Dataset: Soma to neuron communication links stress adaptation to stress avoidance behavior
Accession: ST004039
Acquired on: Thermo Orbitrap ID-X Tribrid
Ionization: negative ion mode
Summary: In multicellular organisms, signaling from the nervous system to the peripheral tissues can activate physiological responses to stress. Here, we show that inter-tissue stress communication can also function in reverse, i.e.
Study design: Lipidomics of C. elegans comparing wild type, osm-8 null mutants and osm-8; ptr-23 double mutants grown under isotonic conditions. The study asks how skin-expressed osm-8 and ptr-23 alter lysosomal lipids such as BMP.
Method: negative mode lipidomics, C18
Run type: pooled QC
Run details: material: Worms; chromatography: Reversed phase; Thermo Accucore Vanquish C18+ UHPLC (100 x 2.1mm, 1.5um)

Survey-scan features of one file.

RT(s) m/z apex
73 287.223 1.3e5
73 271.228 1.3e5
73 491.286 1.2e5
73 383.280 1.2e5
73 363.166 1.2e5
73 509.260 1.2e5
73 449.239 1.1e5
73 349.150 1.0e5
73 453.234 1.0e5
73 549.291 9.9e4
73 547.276 9.5e4
73 413.290 8.8e4
73 277.181 8.4e4
73 425.327 7.9e4
73 535.312 7.7e4
73 470.187 7.6e4
73 421.244 7.3e4
73 501.212 7.3e4
73 397.332 7.3e4
73 400.213 7.1e4
73 499.291 7.1e4
73 413.327 6.8e4
73 371.134 6.8e4
73 515.322 6.4e4
73 515.249 6.2e4
73 427.110 5.3e4
74 421.155 3.8e5
74 311.223 2.8e5
74 291.091 2.2e5
74 423.152 1.2e5
74 371.280 1.0e5
74 337.238 1.0e5
74 547.312 9.9e4
74 291.196 9.2e4
74 343.249 8.9e4
74 367.212 8.8e4
74 369.155 7.8e4
76 325.148 1.4e5
76 360.174 6.4e4
76 529.302 5.4e4
77 313.097 2.0e5
77 531.235 8.4e4
77 499.171 6.1e4
79 421.076 9.2e4
79 514.018 6.9e4
80 448.095 2.1e5
80 279.109 1.2e5
80 499.092 9.8e4
80 385.099 4.7e4
80 423.073 4.4e4
82 498.262 2.3e5
82 294.124 2.1e5
82 413.197 2.1e5
82 447.063 1.8e5
82 449.060 4.5e4
83 424.247 6.9e4
85 267.196 1.2e5
87 474.262 1.6e5
87 531.157 6.2e4
87 468.247 5.6e4
87 487.233 5.2e4
88 360.046 1.2e5
88 361.044 8.5e4
90 574.315 1.2e5
90 547.077 1.1e5
93 450.262 3.0e5
93 494.288 5.6e4
93 447.083 5.1e4
94 467.243 1.4e5
94 428.207 6.2e4
94 394.940 5.9e4
94 296.114 4.7e4
96 442.139 1.6e5
96 415.120 1.0e5
96 439.164 8.2e4
96 315.075 5.2e4
96 362.132 4.9e4
96 417.117 4.5e4
96 334.919 4.5e4
97 313.078 3.3e5
97 315.196 3.0e5
97 379.143 1.9e5
97 297.047 1.1e5
97 525.201 7.6e4
97 493.136 6.8e4
97 314.077 5.9e4
100 754.393 7.0e4
100 326.234 5.7e4
100 550.315 4.6e4
102 293.070 1.9e5
102 350.233 7.8e4
102 508.062 5.2e4
103 311.168 9.1e4
103 283.080 5.5e4
103 391.285 4.6e4
103 446.066 4.6e4
105 427.055 9.4e4
105 453.156 8.6e4
105 313.181 6.7e4
106 507.030 2.0e5
106 682.333 1.7e5
106 476.278 1.2e5
106 301.217 1.0e5
106 320.231 4.8e4
108 314.234 4.0e5
108 315.254 1.0e5
109 333.228 4.6e4
109 586.315 4.3e4
111 271.228 3.8e5
111 319.228 2.2e5
111 580.266 9.7e4
111 475.114 8.7e4
111 296.223 6.7e4
111 526.293 6.0e4
111 603.303 5.2e4
111 561.255 5.0e4
112 302.233 2.5e5
112 538.315 1.7e5
112 358.260 5.2e4
114 383.138 3.6e5
114 317.212 1.9e5
114 324.116 1.0e5
114 698.367 9.6e4
116 421.226 1.8e5
117 296.231 6.8e4
119 474.262 3.2e5
119 436.247 1.2e5
119 464.278 9.7e4
119 276.160 9.4e4
119 658.333 4.5e4
120 526.314 1.8e5
120 501.099 9.2e4
120 303.153 8.1e4
120 462.262 7.8e4
120 503.213 5.1e4
120 647.071 4.5e4
122 293.212 2.6e5
122 526.258 1.0e5
122 405.249 8.2e4
122 340.249 6.3e4
122 365.109 5.0e4
123 564.330 9.4e4
125 376.249 1.7e5
126 325.184 1.2e5
126 288.117 4.5e4
128 424.247 3.0e5
128 321.243 1.8e5
128 346.144 9.3e4
128 314.233 5.0e4
128 429.285 4.5e4
129 473.283 3.9e5
129 309.243 7.2e4
131 450.262 2.4e5
131 351.166 2.0e5
131 352.249 1.7e5
131 268.228 1.3e5
131 317.154 7.7e4
131 644.402 6.7e4
131 418.216 5.7e4
131 369.210 5.2e4
131 435.187 4.8e4
132 375.042 2.0e5
132 372.275 1.3e5
132 534.283 6.3e4
132 756.408 4.7e4
132 357.207 4.5e4
134 552.330 3.5e5
134 374.044 2.5e5
134 312.254 1.1e5
134 310.239 7.4e4
134 684.349 4.4e4
135 257.212 1.0e5
137 700.382 5.5e4
137 275.165 4.6e4
137 529.301 4.4e4
138 378.265 3.4e5
138 433.317 5.9e4
138 750.398 5.0e4
140 438.262 4.0e5
140 292.090 7.1e4
140 280.236 6.3e4
140 379.143 5.7e4
141 361.132 2.8e5
141 285.243 1.9e5
141 764.414 8.6e4
141 493.033 5.7e4
141 369.086 4.3e4
143 250.145 9.3e4
143 622.333 5.1e4
143 309.171 5.0e4
143 459.187 4.4e4
144 405.186 5.7e4
144 740.414 4.7e4
146 596.334 1.4e5
146 433.066 1.3e5
146 528.273 5.3e4
146 605.318 5.1e4
146 732.408 4.8e4
148 365.182 5.2e4
148 431.265 4.9e4
148 522.283 4.6e4
148 455.265 4.4e4
148 589.286 4.4e4
148 435.260 4.3e4
149 558.281 1.4e5
151 565.067 1.5e5
151 660.349 1.1e5
151 377.164 7.3e4
151 504.309 4.6e4
151 519.317 4.5e4
152 532.304 2.0e5
152 281.212 8.7e4
152 491.213 4.6e4
154 367.089 3.1e5
154 638.367 4.3e4
155 295.228 2.9e5
155 339.200 9.9e4
155 620.357 7.8e4
155 561.328 4.4e4
157 501.074 1.8e5
157 506.288 1.5e5
157 430.353 1.3e5
160 273.186 2.8e5
160 320.217 5.5e4
161 323.259 9.4e4
161 676.382 7.7e4
163 504.273 3.4e5
163 273.171 4.5e4
163 290.132 4.3e4
164 282.244 2.4e5
164 328.249 1.8e5
164 318.220 1.6e5
166 720.408 9.3e4
166 591.302 6.0e4
166 360.275 5.9e4
166 503.071 5.4e4
167 546.281 1.1e5
167 301.160 9.8e4
167 300.254 6.7e4
167 439.109 5.7e4
167 559.312 5.2e4
167 415.306 4.6e4
167 519.085 4.5e4
169 362.190 3.2e5
169 312.254 2.4e5
169 372.275 1.6e5
169 473.275 7.9e4
169 607.297 4.8e4
169 589.323 4.4e4
170 289.093 5.7e4
170 324.254 5.2e4
170 549.255 5.1e4
170 501.306 5.1e4
170 523.276 5.0e4
170 261.170 4.6e4
170 652.383 4.4e4
170 603.302 4.3e4
172 648.349 1.6e5
172 492.309 7.1e4
172 702.398 5.9e4
172 569.320 5.4e4
172 359.244 4.9e4
172 361.133 4.5e4
172 388.205 4.5e4
172 561.255 4.4e4
173 487.255 2.6e5
173 397.135 1.6e5
173 454.859 1.0e5
173 515.126 8.0e4
173 599.220 7.0e4
173 575.093 6.0e4
173 567.155 6.0e4
173 543.281 5.9e4
173 381.263 5.6e4
173 575.307 5.5e4
173 559.276 5.2e4
173 501.343 4.5e4
173 686.365 4.4e4
175 330.265 3.3e5
175 516.157 1.1e5
175 593.099 1.1e5
175 599.417 4.4e4
175 433.171 4.3e4
176 264.160 3.2e5
176 603.339 1.3e5
176 443.247 7.2e4
176 545.260 5.7e4
176 339.139 5.7e4
176 675.102 4.6e4
178 634.372 2.4e5
178 423.202 2.2e5
178 337.143 1.9e5
178 301.155 9.5e4
178 752.435 9.0e4
178 668.377 5.7e4
179 456.856 3.4e5
179 458.854 3.2e5
179 460.851 2.2e5
179 490.293 1.1e5
179 555.279 4.9e4
181 597.289 1.9e5
181 389.327 1.7e5
181 730.429 5.1e4
183 536.299 1.1e5
184 365.212 2.6e5
186 492.273 1.9e5
187 665.061 1.0e5
187 561.328 5.4e4
189 377.164 1.2e5
189 419.265 6.1e4
189 357.204 5.5e4
189 333.243 4.7e4
190 367.089 3.1e5
190 734.424 1.7e5
190 350.246 8.9e4
190 359.153 5.6e4
190 690.398 4.4e4
192 425.185 1.5e5
192 365.164 1.4e5
192 377.265 1.2e5
192 296.259 6.9e4
192 360.275 6.9e4
192 383.171 5.8e4
192 531.244 5.4e4
192 949.526 4.7e4
192 371.134 4.5e4
193 573.330 7.1e4
193 547.276 6.7e4
193 441.212 6.3e4
193 435.259 5.4e4
195 1006.684 2.3e5
195 999.640 1.2e5
195 460.328 8.9e4
195 563.271 6.4e4
195 816.466 5.7e4
195 403.289 5.6e4
195 288.292 5.6e4
195 391.233 5.3e4
195 603.302 5.0e4
196 662.365 1.3e5
196 666.398 1.2e5
196 492.309 7.7e4
196 704.414 6.5e4
196 301.093 5.6e4
196 589.286 5.2e4
196 563.307 5.1e4
196 479.249 5.0e4
196 427.270 4.8e4
198 381.141 3.1e5
198 313.275 2.3e5
198 1115.797 1.9e5
198 573.390 1.8e5
198 513.368 1.7e5
198 411.275 1.3e5
198 590.380 6.7e4
198 373.259 5.4e4
198 376.169 5.2e4
198 345.119 5.1e4
198 330.164 5.0e4
198 507.281 4.4e4
199 669.408 2.8e5
199 402.286 1.8e5
199 524.299 8.1e4
199 298.239 6.9e4
199 559.312 6.4e4
199 388.306 6.2e4
199 541.374 5.3e4
199 491.213 4.9e4
199 311.113 4.8e4
199 517.228 4.7e4
199 499.327 4.3e4
201 310.239 3.6e5
201 342.265 1.2e5
201 390.286 7.0e4
201 381.204 6.2e4
201 577.286 4.8e4
202 447.064 1.5e5
202 682.393 7.9e4
202 457.157 6.4e4
202 690.398 5.8e4
204 344.280 1.7e5
204 760.439 5.9e4
205 678.398 3.6e5
205 263.201 1.5e5
205 445.280 4.4e4
207 560.296 2.0e5
207 484.331 1.7e5
207 567.340 9.1e4
207 387.238 7.5e4
207 369.228 4.8e4
208 353.269 1.2e5
208 489.270 1.0e5
208 693.092 9.5e4
208 716.414 9.2e4
208 461.312 7.8e4
208 481.389 5.7e4
208 415.306 5.1e4
208 632.356 5.0e4
210 382.296 4.0e5
210 575.093 1.8e5
